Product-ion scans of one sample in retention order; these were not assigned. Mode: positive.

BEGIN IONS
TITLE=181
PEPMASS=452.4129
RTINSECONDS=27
45.035 40
46.067 20
57.069 20
63.921 20
70.085 20
71.084 20
85.107 40
89.063 100
99.119 40
117.095 20
118.970 20
133.090 60
136.064 60
239.170 40
END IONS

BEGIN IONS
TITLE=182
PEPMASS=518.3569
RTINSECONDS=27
45.037 20
57.072 20
89.063 80
97.089 20
100.029 20
106.917 20
107.881 20
110.054 20
128.855 20
159.073 100
239.167 40
381.323 80
421.363 100
501.300 60
END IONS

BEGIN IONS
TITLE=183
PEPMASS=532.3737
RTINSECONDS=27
73.029 17
85.101 17
89.063 17
101.059 17
105.005 17
113.136 17
115.024 25
127.151 17
133.092 25
143.021 100
177.109 17
182.815 17
329.229 25
435.382 82
END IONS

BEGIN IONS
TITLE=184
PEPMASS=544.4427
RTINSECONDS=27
71.088 67
72.040 33
89.062 67
104.085 33
133.096 33
143.019 100
150.101 33
153.150 33
174.049 33
177.116 33
179.063 33
182.977 33
183.845 33
193.066 33
END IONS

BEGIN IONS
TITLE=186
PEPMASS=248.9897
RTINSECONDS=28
62.976 100
86.061 33
89.998 33
101.122 33
119.025 33
136.048 33
160.042 33
169.014 67
170.053 29
173.855 29
174.003 29
174.190 29
184.774 33
235.068 33
END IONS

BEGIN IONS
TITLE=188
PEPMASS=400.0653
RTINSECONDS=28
71.042 25
85.098 25
89.063 25
97.026 25
125.101 25
136.070 100
179.068 25
196.969 50
216.072 25
217.131 25
223.983 75
306.015 50
331.881 100
400.066 50
END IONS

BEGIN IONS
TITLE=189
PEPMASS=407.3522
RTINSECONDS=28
89.066 100
92.008 100
95.083 100
133.090 100
135.049 100
149.029 100
154.886 100
156.118 100
168.214 100
182.227 100
191.167 100
196.014 100
199.113 100
221.280 100
END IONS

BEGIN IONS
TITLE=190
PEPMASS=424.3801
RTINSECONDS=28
57.070 32
69.992 16
71.087 32
72.960 16
78.897 16
83.090 32
85.099 16
89.062 100
97.104 16
99.120 16
133.087 48
169.200 32
239.163 32
379.311 32
END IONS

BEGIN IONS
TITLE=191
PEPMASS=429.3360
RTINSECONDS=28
46.051 33
109.059 33
136.065 67
140.111 33
147.134 33
151.052 33
164.168 33
177.114 67
181.918 33
205.117 33
211.880 33
260.032 33
311.063 33
429.339 100
END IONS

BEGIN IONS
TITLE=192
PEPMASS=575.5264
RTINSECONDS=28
43.937 50
83.088 50
93.123 50
109.103 100
111.045 50
122.857 50
239.167 50
250.752 50
265.272 50
282.098 50
299.731 50
335.900 50
429.336 100
509.052 100
END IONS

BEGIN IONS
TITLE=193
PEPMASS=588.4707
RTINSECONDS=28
73.052 50
133.103 50
136.042 50
178.182 50
186.797 50
213.262 50
221.153 50
250.269 50
256.171 50
272.320 50
289.260 100
515.362 100
571.456 100
575.555 100
END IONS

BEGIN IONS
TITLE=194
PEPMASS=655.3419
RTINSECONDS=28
64.959 5
68.974 5
120.086 5
160.818 5
191.138 5
206.034 5
272.986 10
369.211 10
404.212 10
458.781 10
543.224 10
599.285 67
638.146 21
655.347 100
END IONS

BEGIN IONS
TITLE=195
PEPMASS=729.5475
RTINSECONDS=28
49.960 7
147.059 7
211.196 7
227.153 7
239.074 7
311.770 7
320.113 7
355.321 7
369.189 7
382.344 7
575.525 100
599.275 13
625.352 13
655.347 33
END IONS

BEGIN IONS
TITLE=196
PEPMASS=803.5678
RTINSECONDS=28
78.932 14
109.103 28
110.961 14
135.119 28
146.827 14
181.154 14
208.847 14
227.164 14
245.087 14
247.250 28
458.288 28
575.545 70
649.542 100
803.575 28
END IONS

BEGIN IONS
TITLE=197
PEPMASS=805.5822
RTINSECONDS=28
95.086 10
137.098 5
145.101 5
149.134 5
311.254 10
341.318 10
430.260 16
458.279 10
460.297 16
649.542 21
651.568 100
728.370 10
788.547 21
805.592 10
END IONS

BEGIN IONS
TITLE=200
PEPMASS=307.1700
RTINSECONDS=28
55.056 40
57.070 69
67.057 35
69.069 100
71.089 35
81.072 65
83.087 64
95.086 99
97.103 67
99.082 35
101.060 35
109.105 38
121.109 35
135.123 38
END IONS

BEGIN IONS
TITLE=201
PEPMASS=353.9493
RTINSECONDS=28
50.974 12
69.071 58
71.093 12
72.956 12
79.056 12
81.051 12
83.042 12
95.089 35
109.106 23
285.907 100
312.917 23
313.917 47
340.931 58
341.920 47
END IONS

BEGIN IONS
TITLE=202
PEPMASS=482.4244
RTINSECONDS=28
71.087 33
87.035 33
89.060 100
101.066 33
106.124 33
133.092 67
159.071 33
164.033 33
172.080 33
177.114 33
183.000 33
183.213 67
195.116 33
422.096 67
END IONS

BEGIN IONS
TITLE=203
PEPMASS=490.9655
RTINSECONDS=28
89.056 20
133.087 20
136.067 40
157.201 20
166.016 20
242.058 20
244.935 40
249.003 20
256.772 20
264.957 100
307.112 20
314.899 20
315.318 20
342.922 60
END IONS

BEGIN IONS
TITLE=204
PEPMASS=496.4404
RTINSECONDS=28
85.107 20
89.060 100
111.124 20
133.088 80
177.127 40
179.172 20
223.943 20
243.747 20
283.181 20
285.237 20
300.167 20
340.293 20
348.750 20
479.411 40
END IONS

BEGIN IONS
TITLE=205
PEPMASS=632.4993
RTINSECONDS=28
87.045 25
89.056 50
117.071 25
124.994 25
131.071 25
133.087 75
155.021 25
177.118 50
221.146 50
289.255 50
333.291 75
377.313 50
615.477 100
632.492 75
END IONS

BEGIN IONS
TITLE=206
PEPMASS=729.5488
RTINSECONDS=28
48.962 4
52.906 4
67.955 4
69.032 4
237.228 13
289.191 4
289.291 4
291.975 4
313.268 4
327.151 4
337.292 4
563.255 13
575.525 100
615.473 9
END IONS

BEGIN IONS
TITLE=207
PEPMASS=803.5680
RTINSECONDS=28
136.070 17
141.056 17
161.136 17
197.165 17
199.151 17
203.147 34
293.239 34
311.246 50
339.303 34
367.269 34
575.518 100
577.195 34
649.542 99
786.523 34
END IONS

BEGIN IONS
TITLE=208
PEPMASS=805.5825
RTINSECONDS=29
135.123 5
137.118 5
137.998 5
142.128 5
147.090 5
196.891 5
203.109 5
223.161 5
311.249 21
315.825 11
341.318 11
649.532 21
651.560 100
788.558 21
END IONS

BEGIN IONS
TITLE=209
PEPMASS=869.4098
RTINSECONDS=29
119.090 4
120.086 1
277.168 1
341.141 1
365.252 1
367.220 1
395.246 2
459.227 2
633.245 2
651.557 2
673.266 2
751.320 6
791.375 2
869.409 100
END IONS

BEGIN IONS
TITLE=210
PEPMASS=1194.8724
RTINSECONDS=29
117.079 1
365.241 1
395.232 1
430.502 1
459.221 1
731.438 1
751.328 2
785.385 1
841.451 2
869.405 18
897.529 2
953.601 3
1177.830 1
1194.864 100
END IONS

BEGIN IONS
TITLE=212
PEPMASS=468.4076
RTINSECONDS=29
71.081 40
89.058 100
97.094 20
99.980 20
133.079 60
162.859 20
181.166 20
211.202 20
222.949 20
259.957 20
283.168 20
312.035 20
315.997 20
441.045 40
END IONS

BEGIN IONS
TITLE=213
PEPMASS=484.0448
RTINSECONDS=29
44.917 16
51.024 16
77.030 16
84.965 16
109.102 16
121.970 16
124.095 16
136.065 16
138.997 16
141.009 16
302.033 33
303.010 100
307.240 33
484.051 49
END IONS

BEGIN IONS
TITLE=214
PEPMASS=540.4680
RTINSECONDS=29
57.072 18
59.051 18
65.045 18
71.088 37
73.049 18
83.083 18
87.080 18
89.062 91
117.071 18
133.088 100
217.133 37
284.071 37
285.289 37
523.456 37
END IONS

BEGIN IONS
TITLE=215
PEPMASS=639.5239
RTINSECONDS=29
97.102 25
117.074 25
131.094 25
133.085 25
135.116 25
163.151 25
168.145 25
181.170 25
185.956 25
223.149 75
293.234 50
311.259 100
583.285 75
621.502 50
END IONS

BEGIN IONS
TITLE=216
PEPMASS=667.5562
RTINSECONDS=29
149.024 67
158.855 33
162.002 33
174.010 33
177.172 33
185.880 33
192.996 33
293.244 67
311.241 100
339.314 100
555.338 67
610.411 100
611.425 100
639.542 67
END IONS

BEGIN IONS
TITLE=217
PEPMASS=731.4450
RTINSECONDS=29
65.078 24
147.112 12
149.134 12
161.132 12
163.108 12
184.073 12
189.186 24
308.026 24
339.293 24
386.281 24
577.546 80
610.438 24
667.567 24
731.445 100
END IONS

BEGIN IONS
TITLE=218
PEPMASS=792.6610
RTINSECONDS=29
87.902 5
173.123 5
184.068 5
207.145 5
210.149 5
219.178 100
248.071 10
513.402 10
569.476 15
574.477 10
577.550 15
729.504 10
731.434 15
792.656 84
END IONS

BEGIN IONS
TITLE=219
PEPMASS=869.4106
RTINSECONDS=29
91.053 1
119.090 2
219.182 1
341.144 1
365.238 1
395.251 2
459.218 1
539.202 1
569.445 1
633.249 1
673.273 1
751.328 6
791.359 2
869.413 100
END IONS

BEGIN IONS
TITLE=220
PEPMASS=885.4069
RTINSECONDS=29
767.325 3
807.352 1
869.405 4
885.407 100
END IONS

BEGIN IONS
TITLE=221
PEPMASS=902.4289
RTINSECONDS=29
885.407 100
END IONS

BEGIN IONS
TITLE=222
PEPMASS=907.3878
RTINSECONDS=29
767.310 2
885.398 49
902.382 5
907.396 100
END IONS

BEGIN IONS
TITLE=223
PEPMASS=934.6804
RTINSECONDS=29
471.264 5
527.321 7
581.284 5
637.319 12
639.449 7
693.386 32
731.468 10
749.449 68
787.501 7
805.540 27
861.582 10
907.379 43
917.648 7
934.679 100
END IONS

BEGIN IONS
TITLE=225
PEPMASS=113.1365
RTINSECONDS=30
41.038 100
43.029 100
43.904 86
45.994 86
48.983 86
49.901 86
51.951 86
52.998 86
53.895 86
55.016 86
56.047 86
67.997 100
68.910 100
77.010 100
END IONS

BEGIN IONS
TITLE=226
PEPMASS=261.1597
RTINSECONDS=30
74.063 50
134.064 100
141.079 50
149.025 50
153.001 50
169.070 100
171.029 50
176.037 50
179.952 50
180.055 100
185.832 50
189.026 50
198.032 50
203.119 50
END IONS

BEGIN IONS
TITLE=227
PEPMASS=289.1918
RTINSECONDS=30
57.071 100
71.085 50
127.106 50
135.113 50
152.997 50
167.151 50
177.056 50
193.193 43
199.846 43
200.084 43
223.964 50
226.030 50
239.285 50
253.161 50
END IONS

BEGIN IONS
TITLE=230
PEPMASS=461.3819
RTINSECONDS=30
43.053 5
57.069 35
71.085 59
85.103 100
99.121 17
121.033 3
137.139 3
141.175 3
149.025 76
167.040 5
429.421 3
END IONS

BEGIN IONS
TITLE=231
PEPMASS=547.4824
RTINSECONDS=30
530.453 100
END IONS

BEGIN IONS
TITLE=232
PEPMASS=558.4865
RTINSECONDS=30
292.217 4
530.453 82
558.485 100
END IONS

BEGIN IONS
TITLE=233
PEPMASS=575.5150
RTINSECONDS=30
558.489 100
END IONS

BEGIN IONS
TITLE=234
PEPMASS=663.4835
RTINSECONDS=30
495.289 12
551.351 34
558.489 100
607.414 77
663.481 49
END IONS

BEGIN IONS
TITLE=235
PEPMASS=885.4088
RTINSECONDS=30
495.302 1
551.354 3
607.421 6
663.489 2
689.288 1
767.325 2
807.352 2
885.407 100
END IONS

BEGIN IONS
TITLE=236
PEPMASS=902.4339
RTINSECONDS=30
885.407 100
END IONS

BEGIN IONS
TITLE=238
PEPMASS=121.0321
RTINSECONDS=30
40.029 4
41.017 4
43.051 4
44.943 4
47.921 4
51.041 5
51.993 4
54.011 4
54.923 4
65.035 100
77.033 5
80.885 9
93.029 9
121.030 9
END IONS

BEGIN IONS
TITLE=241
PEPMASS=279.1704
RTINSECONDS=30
57.071 13
149.029 100
END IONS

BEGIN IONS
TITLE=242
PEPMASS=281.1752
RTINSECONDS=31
57.071 14
149.027 100
150.031 10
151.034 19
END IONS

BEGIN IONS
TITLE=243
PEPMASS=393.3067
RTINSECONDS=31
57.071 23
58.075 4
71.088 18
72.089 8
149.025 86
150.031 84
151.031 53
167.038 4
168.043 4
208.125 4
308.204 5
309.209 17
375.257 10
376.276 100
END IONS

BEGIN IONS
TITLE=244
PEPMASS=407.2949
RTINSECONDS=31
57.070 6
69.071 12
71.088 8
111.119 5
149.029 100
167.038 3
END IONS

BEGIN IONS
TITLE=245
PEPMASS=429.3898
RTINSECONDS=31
69.070 10
71.087 18
111.119 5
149.029 100
163.118 13
165.095 64
177.099 6
191.116 9
205.125 9
219.151 8
233.164 8
301.149 8
317.153 5
429.392 16
END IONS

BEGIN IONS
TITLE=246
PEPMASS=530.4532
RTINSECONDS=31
165.102 1
209.138 1
292.210 3
429.272 1
429.395 1
447.378 1
456.373 1
512.437 2
528.820 1
530.450 100
END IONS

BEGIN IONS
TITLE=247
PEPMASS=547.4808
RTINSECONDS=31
530.453 100
END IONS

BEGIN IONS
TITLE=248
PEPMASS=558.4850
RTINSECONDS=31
292.215 3
530.450 100
END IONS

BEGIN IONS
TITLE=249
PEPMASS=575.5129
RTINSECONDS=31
558.482 100
END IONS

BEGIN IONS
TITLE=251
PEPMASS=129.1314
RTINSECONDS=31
41.045 100
42.035 86
43.995 86
45.935 86
51.995 86
55.007 86
55.995 86
59.049 100
61.010 86
62.966 86
65.000 86
65.992 86
69.073 100
124.862 100
END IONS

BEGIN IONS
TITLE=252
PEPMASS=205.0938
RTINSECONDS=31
66.946 50
74.956 50
86.044 50
87.044 100
91.053 50
91.874 50
98.917 50
105.074 50
144.080 50
149.026 50
162.126 50
177.096 50
178.084 50
190.080 100
END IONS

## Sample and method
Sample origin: Homo sapiens
MS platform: ABI Sciex 6600 TripleTOF
Preparation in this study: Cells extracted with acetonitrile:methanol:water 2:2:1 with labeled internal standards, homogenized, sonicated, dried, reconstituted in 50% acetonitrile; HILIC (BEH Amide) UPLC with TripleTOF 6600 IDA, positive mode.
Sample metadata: genotype: wild type; strain: MCF-7; material: breast cancer cells; chromatography: Reversed phase; ACQUITY UPLC BEH Amide (100 x 2.1mm,1.7um)
Data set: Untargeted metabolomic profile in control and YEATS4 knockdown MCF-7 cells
